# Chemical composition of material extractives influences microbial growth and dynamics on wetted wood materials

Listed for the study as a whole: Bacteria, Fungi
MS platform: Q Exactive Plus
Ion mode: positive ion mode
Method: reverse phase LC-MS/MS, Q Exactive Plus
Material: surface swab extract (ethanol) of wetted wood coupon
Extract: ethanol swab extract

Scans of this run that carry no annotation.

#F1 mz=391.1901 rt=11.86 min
69.070 [4]
75.026 [37]
105.034 [3]
117.073 [10]
146.071 [3]
147.043 [6]
147.062 [2]
149.023 [39]
181.882 [3]
197.254 [3]
203.070 [100]
204.074 [5]
271.133 [4]
286.219 [16]
305.976 [3]
321.277 [3]

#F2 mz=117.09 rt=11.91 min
58.065 [3]
59.049 [5]
69.915 [2]
71.014 [2]
72.081 [4]
74.096 [5]
75.026 [100]
76.025 [10]
77.023 [5]
88.075 [4]
89.041 [4]
89.060 [4]
93.036 [4]
117.091 [3]

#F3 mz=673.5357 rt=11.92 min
75.026 [100]
89.042 [4]
93.037 [5]
117.073 [29]
286.219 [20]
304.230 [8]
328.266 [8]

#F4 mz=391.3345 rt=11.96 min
56.043 [5]
75.026 [85]
117.073 [8]
139.980 [5]
149.023 [100]
203.070 [45]
239.785 [6]
286.220 [37]
304.230 [14]

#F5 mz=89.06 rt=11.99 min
70.065 [100]
72.044 [61]
79.947 [23]

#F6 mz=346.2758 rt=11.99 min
75.026 [100]
76.025 [2]
89.042 [3]
93.037 [5]
117.073 [15]
230.211 [4]
242.230 [5]
286.219 [66]
287.222 [9]
304.230 [16]
305.232 [2]

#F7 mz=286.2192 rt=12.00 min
75.026 [100]
242.229 [16]
260.240 [8]
286.219 [67]

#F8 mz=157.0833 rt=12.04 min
51.001 [2]
75.026 [4]
107.016 [2]
115.964 [10]
142.941 [2]
157.083 [100]

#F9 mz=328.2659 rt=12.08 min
75.026 [100]
76.026 [3]
89.042 [4]
93.037 [9]
98.984 [3]
107.052 [2]
117.073 [12]
286.219 [15]
287.224 [2]
304.229 [8]

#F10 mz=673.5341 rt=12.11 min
75.026 [100]
93.036 [6]
117.073 [28]
286.219 [23]
304.230 [9]
328.265 [10]

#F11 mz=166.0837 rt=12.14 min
59.049 [14]
73.065 [54]
76.010 [6]
87.951 [7]
92.882 [6]
111.020 [18]
124.956 [17]
142.967 [12]
166.084 [100]

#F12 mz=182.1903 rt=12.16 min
79.933 [2]
79.961 [2]
83.027 [2]
98.984 [16]
100.957 [3]
113.964 [11]
123.080 [6]
127.015 [4]
128.035 [3]
132.853 [3]
139.988 [4]
182.190 [100]
